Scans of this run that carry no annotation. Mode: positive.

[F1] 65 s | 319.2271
147.0046 = 9
162.9730 = 85
163.9769 = 9
164.9703 = 10
180.9840 = 31
182.9823 = 13
240.9871 = 100
258.9996 = 12
317.2271 = 10
319.2256 = 12

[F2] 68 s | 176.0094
97.9590 = 10
97.9953 = 61
101.0039 = 29
106.9999 = 74
116.0051 = 41
118.0037 = 10
137.0012 = 100
138.0005 = 18
146.0059 = 74
147.0061 = 39

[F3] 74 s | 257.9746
134.9562 = 64
136.1254 = 12
149.9453 = 13
150.9546 = 11
171.1146 = 21
178.9469 = 100
187.9479 = 12
189.9532 = 12
196.9604 = 16
218.9422 = 13

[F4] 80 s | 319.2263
86.9651 = 10
162.9748 = 100
163.9724 = 9
179.9794 = 8
180.9850 = 35
239.1148 = 9
240.9248 = 8
240.9863 = 95
242.9887 = 16
319.2249 = 29

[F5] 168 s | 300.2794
140.1438 = 17
172.0972 = 10
184.0660 = 12
219.0974 = 21
220.1050 = 14
221.0437 = 10
227.0244 = 10
239.1270 = 10
263.1314 = 13
300.2762 = 100

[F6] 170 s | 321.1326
162.9738 = 53
167.0743 = 13
207.1388 = 13
240.9868 = 35
241.9879 = 17
261.1517 = 20
263.1281 = 20
319.1522 = 30
319.2246 = 30
321.1318 = 100

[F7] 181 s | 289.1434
107.0879 = 4
127.0983 = 5
155.0259 = 5
207.1513 = 4
213.1243 = 6
229.1218 = 11
231.1387 = 6
257.1335 = 6
287.1245 = 8
289.1400 = 100

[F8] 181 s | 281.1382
176.0384 = 55
177.1345 = 42
179.0777 = 41
179.1078 = 77
179.1336 = 47
189.1294 = 76
205.0911 = 43
223.0958 = 100
223.1345 = 69
263.1247 = 51

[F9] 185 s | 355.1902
109.1044 = 10
161.0581 = 9
164.0727 = 7
187.0725 = 10
276.0448 = 7
276.0779 = 7
315.1985 = 7
331.1223 = 7
335.1837 = 7
355.1867 = 100

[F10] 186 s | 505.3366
164.9739 = 14
173.0775 = 17
208.1063 = 12
265.1059 = 15
291.1733 = 12
446.2260 = 16
457.1730 = 13
469.2135 = 14
503.2547 = 13
505.3322 = 100

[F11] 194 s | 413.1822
120.0915 = 8
201.0835 = 12
213.0758 = 10
223.0910 = 9
309.1320 = 11
333.1382 = 8
345.1895 = 9
352.2837 = 10
411.1871 = 8
413.1798 = 100

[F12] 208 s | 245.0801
134.9780 = 7
139.1112 = 7
140.9506 = 7
147.1225 = 7
166.9995 = 10
168.9910 = 10
173.0539 = 7
199.1519 = 8
207.0939 = 7
245.0770 = 100

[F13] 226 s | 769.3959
178.1309 = 6
295.1709 = 7
312.1637 = 7
355.1888 = 14
356.1909 = 10
358.2466 = 6
396.2022 = 8
437.1948 = 100
438.1961 = 36
439.1980 = 11

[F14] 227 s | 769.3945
153.0941 = 5
224.1198 = 5
309.1607 = 7
311.1438 = 8
355.1870 = 27
356.1927 = 7
437.1936 = 100
438.1976 = 35
439.2006 = 6
765.4190 = 6

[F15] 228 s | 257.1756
165.1298 = 13
185.1365 = 10
197.1339 = 18
197.9741 = 17
208.0719 = 11
211.1468 = 20
237.1518 = 11
246.0267 = 10
255.1747 = 35
257.1740 = 100

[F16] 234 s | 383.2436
156.0388 = 8
169.0461 = 8
239.1240 = 4
240.1313 = 5
281.1368 = 4
283.1499 = 3
309.1664 = 40
310.1718 = 6
365.2283 = 8
383.2408 = 100

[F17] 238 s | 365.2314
119.0860 = 5
173.0783 = 5
257.2052 = 5
260.1694 = 7
286.3121 = 6
346.1932 = 6
349.2272 = 5
350.2386 = 6
363.2124 = 11
365.2293 = 100

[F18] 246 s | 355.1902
107.0833 = 3
169.0843 = 3
169.1050 = 3
184.9661 = 4
220.9341 = 4
261.2266 = 4
277.0808 = 4
314.0652 = 4
339.9080 = 4
355.1880 = 100

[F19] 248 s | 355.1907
155.0903 = 5
169.1062 = 6
177.0592 = 6
210.9642 = 6
240.9367 = 6
277.1537 = 5
309.9276 = 6
335.3040 = 6
353.1452 = 6
355.1877 = 100

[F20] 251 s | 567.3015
270.1094 = 3
271.1198 = 3
320.1753 = 5
355.1976 = 12
376.1871 = 4
414.2393 = 3
467.2436 = 4
468.2487 = 8
495.2405 = 3
567.2976 = 100

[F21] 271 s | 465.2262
138.0349 = 13
218.0991 = 6
248.1466 = 100
249.1486 = 17
310.0753 = 15
433.2027 = 8
434.1997 = 6
449.1739 = 14
450.1842 = 22
451.1772 = 6

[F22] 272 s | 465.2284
138.0390 = 7
248.1475 = 100
249.1504 = 20
250.1470 = 6
264.0877 = 4
310.0783 = 6
371.2161 = 4
415.1884 = 8
433.1970 = 12
449.1759 = 17

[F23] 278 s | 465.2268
125.0288 = 7
181.1234 = 5
248.1461 = 100
249.1490 = 19
250.1505 = 6
293.1115 = 6
371.2094 = 5
433.1957 = 10
434.1966 = 14
435.1879 = 5

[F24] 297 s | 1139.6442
334.1824 = 2
481.2596 = 2
491.2597 = 2
521.1420 = 2
581.3129 = 100
582.3168 = 30
583.3155 = 11
584.3076 = 2
585.2981 = 2
767.3802 = 2

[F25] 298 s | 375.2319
63.0540 = 8
100.1114 = 57
120.0827 = 12
210.0834 = 9
220.1319 = 40
227.9287 = 9
248.1255 = 19
308.1605 = 9
372.2201 = 8
375.2284 = 100

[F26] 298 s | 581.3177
179.1216 = 2
242.1118 = 2
254.1658 = 1
303.1548 = 2
334.1906 = 6
335.1982 = 3
481.2620 = 7
482.2618 = 2
511.3921 = 1
581.3137 = 100

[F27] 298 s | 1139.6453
133.0014 = 1
226.9442 = 2
417.2284 = 1
561.9388 = 1
581.3133 = 100
582.3141 = 42
583.3134 = 13
584.3173 = 3
585.3120 = 2
847.5222 = 2

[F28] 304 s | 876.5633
173.0932 = 7
256.0827 = 7
318.2363 = 10
581.3127 = 100
581.4155 = 6
582.3170 = 31
583.3149 = 22
656.3484 = 7
669.4924 = 6
756.7488 = 6

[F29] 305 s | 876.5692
130.0750 = 7
181.1074 = 7
240.1462 = 7
280.1801 = 6
479.7522 = 6
510.2762 = 6
581.3151 = 100
582.3137 = 50
583.3203 = 32
584.3198 = 8

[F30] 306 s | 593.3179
120.0781 = 13
134.0958 = 52
135.0986 = 6
220.1335 = 9
221.1318 = 5
320.2678 = 5
409.2119 = 100
410.2152 = 34
411.2160 = 10
513.7169 = 5

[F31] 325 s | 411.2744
156.0423 = 20
169.0532 = 9
230.0792 = 9
255.1184 = 14
269.1385 = 16
281.1382 = 24
317.1980 = 10
321.3196 = 10
393.2571 = 13
411.2719 = 100

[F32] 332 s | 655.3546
140.0661 = 7
161.0583 = 9
174.0269 = 7
315.1847 = 8
361.2478 = 8
377.1828 = 7
395.2283 = 7
530.9111 = 8
616.0581 = 11
655.3523 = 100

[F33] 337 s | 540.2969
121.1056 = 9
203.0694 = 8
267.0357 = 9
320.2251 = 12
444.4785 = 8
496.2562 = 9
497.3122 = 9
522.2784 = 12
523.2865 = 12
540.2923 = 100

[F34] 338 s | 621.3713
100.1131 = 15
121.1012 = 6
143.0662 = 12
199.9447 = 6
239.1252 = 21
317.8788 = 6
437.2678 = 100
438.2683 = 17
439.2667 = 6
478.8286 = 7

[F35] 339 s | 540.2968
218.0759 = 3
236.1998 = 3
356.2714 = 2
360.2147 = 2
496.2725 = 2
522.2811 = 12
523.2858 = 6
537.3430 = 2
538.3391 = 2
540.2927 = 100

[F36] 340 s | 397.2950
199.0741 = 12
239.1264 = 5
253.1798 = 5
254.1845 = 5
283.1882 = 9
295.1909 = 5
299.1588 = 25
300.1677 = 9
323.2185 = 8
397.2933 = 100

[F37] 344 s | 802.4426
180.1017 = 2
274.1421 = 2
332.1296 = 1
569.2945 = 2
584.3279 = 2
637.3262 = 1
694.3469 = 3
727.3963 = 3
754.4069 = 1
802.4365 = 100

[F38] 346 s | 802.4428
274.1414 = 1
438.1992 = 2
456.2117 = 1
569.2960 = 1
694.3408 = 2
695.3582 = 1
727.4003 = 4
728.4103 = 1
729.4118 = 1
802.4373 = 100

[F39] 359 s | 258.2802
145.9995 = 8
151.1105 = 9
158.9356 = 9
173.0773 = 8
191.0650 = 7
195.1110 = 10
234.0385 = 9
254.7179 = 8
256.2977 = 24
258.2781 = 100

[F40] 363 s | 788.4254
152.0710 = 3
200.9701 = 3
226.9622 = 2
303.1528 = 2
329.2481 = 2
443.8863 = 3
552.3013 = 4
578.3060 = 4
623.3142 = 2
788.4188 = 100

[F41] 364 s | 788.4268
189.0895 = 4
345.1827 = 3
419.2549 = 2
442.2581 = 2
552.3142 = 2
638.3192 = 2
713.3820 = 2
744.3896 = 2
760.4375 = 3
788.4199 = 100

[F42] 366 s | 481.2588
124.0272 = 10
214.1587 = 9
248.1470 = 100
249.1509 = 27
250.1450 = 8
392.3363 = 6
417.2043 = 10
435.2145 = 21
436.2171 = 12
481.2567 = 23

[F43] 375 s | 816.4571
144.0582 = 8
149.0989 = 10
167.0690 = 11
395.1960 = 8
435.1498 = 8
435.9182 = 10
641.0598 = 9
704.6302 = 10
814.5728 = 9
816.4496 = 100

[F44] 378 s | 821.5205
225.1622 = 6
378.1797 = 5
452.2197 = 6
454.2238 = 7
710.3699 = 5
816.4463 = 7
817.4550 = 100
818.4595 = 59
818.5875 = 6
819.4597 = 27

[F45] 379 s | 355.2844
175.8347 = 4
217.0818 = 3
251.0904 = 3
285.9256 = 3
288.9253 = 4
322.0507 = 4
336.2440 = 3
337.1461 = 4
353.2648 = 58
355.2810 = 100

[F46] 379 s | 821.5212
156.1003 = 5
224.1624 = 4
274.1422 = 6
452.2171 = 5
471.2398 = 3
742.4166 = 4
817.4542 = 100
818.4565 = 78
819.4591 = 18
821.5250 = 5

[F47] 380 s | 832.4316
186.0690 = 10
355.2794 = 10
393.1406 = 10
398.1802 = 8
435.2321 = 8
696.6635 = 9
767.9078 = 10
784.3755 = 9
803.4476 = 8
832.4249 = 100

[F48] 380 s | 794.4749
194.1174 = 15
212.1285 = 14
228.1602 = 38
297.2170 = 71
298.2203 = 11
325.2117 = 13
373.2120 = 13
486.2961 = 26
487.2970 = 13
794.4681 = 100

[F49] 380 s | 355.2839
145.1039 = 3
147.0813 = 2
174.1079 = 2
188.0809 = 3
270.9788 = 3
277.1699 = 2
279.8803 = 3
353.1966 = 3
353.2656 = 41
355.2815 = 100

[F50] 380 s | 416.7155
149.0235 = 10
218.0618 = 11
248.1506 = 11
263.1099 = 15
271.1394 = 12
283.1248 = 17
319.2178 = 10
362.6593 = 12
397.2876 = 9
416.7125 = 100

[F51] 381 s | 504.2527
153.0866 = 1
155.0754 = 1
164.1263 = 1
199.0958 = 1
212.0641 = 1
359.1948 = 1
446.2309 = 1
485.3410 = 2
502.3751 = 2
504.2487 = 100

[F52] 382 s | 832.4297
165.0531 = 9
233.0837 = 9
323.1345 = 9
341.2067 = 10
424.2215 = 10
471.2635 = 10
673.3035 = 10
717.4738 = 9
762.9757 = 11
832.4266 = 100

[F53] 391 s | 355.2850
353.2672 = 21
355.2833 = 100

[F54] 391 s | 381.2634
134.9942 = 7
149.0334 = 10
203.0411 = 8
211.1521 = 7
237.1547 = 7
297.9570 = 7
301.1364 = 8
350.7404 = 8
351.8633 = 8
381.2604 = 100

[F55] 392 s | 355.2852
353.2667 = 15
355.2828 = 100

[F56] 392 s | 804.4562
137.0998 = 6
249.9633 = 6
255.1046 = 6
282.1762 = 6
411.2214 = 6
439.1985 = 7
615.3266 = 6
694.3278 = 13
729.4287 = 7
804.4518 = 100

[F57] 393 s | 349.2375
144.9986 = 5
151.0959 = 31
181.0593 = 6
245.1470 = 5
251.1572 = 5
270.3167 = 18
333.2992 = 27
334.2999 = 12
347.0823 = 5
349.2350 = 100

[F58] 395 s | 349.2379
127.1478 = 7
133.0864 = 7
134.0937 = 7
151.0949 = 40
153.0987 = 8
270.3138 = 21
300.9288 = 7
333.2983 = 42
334.2993 = 10
349.2334 = 100

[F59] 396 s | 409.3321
134.0960 = 8
150.0335 = 8
218.1116 = 9
251.8891 = 8
257.0387 = 8
279.0650 = 8
295.0676 = 8
366.8632 = 8
367.2026 = 9
409.3303 = 100

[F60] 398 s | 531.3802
399.0593 = 2
404.2766 = 32
404.8480 = 2
405.2787 = 10
469.3079 = 2
511.0361 = 2
513.1079 = 3
516.5128 = 2
529.8220 = 4
531.3773 = 100

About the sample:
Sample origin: Cyanobacteria
Acquired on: maXis
Preparation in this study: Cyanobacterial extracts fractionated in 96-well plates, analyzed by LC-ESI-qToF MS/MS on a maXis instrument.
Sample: method: LC-ESI-qToF MS/MS, maXis
Title: Cyanobacteria
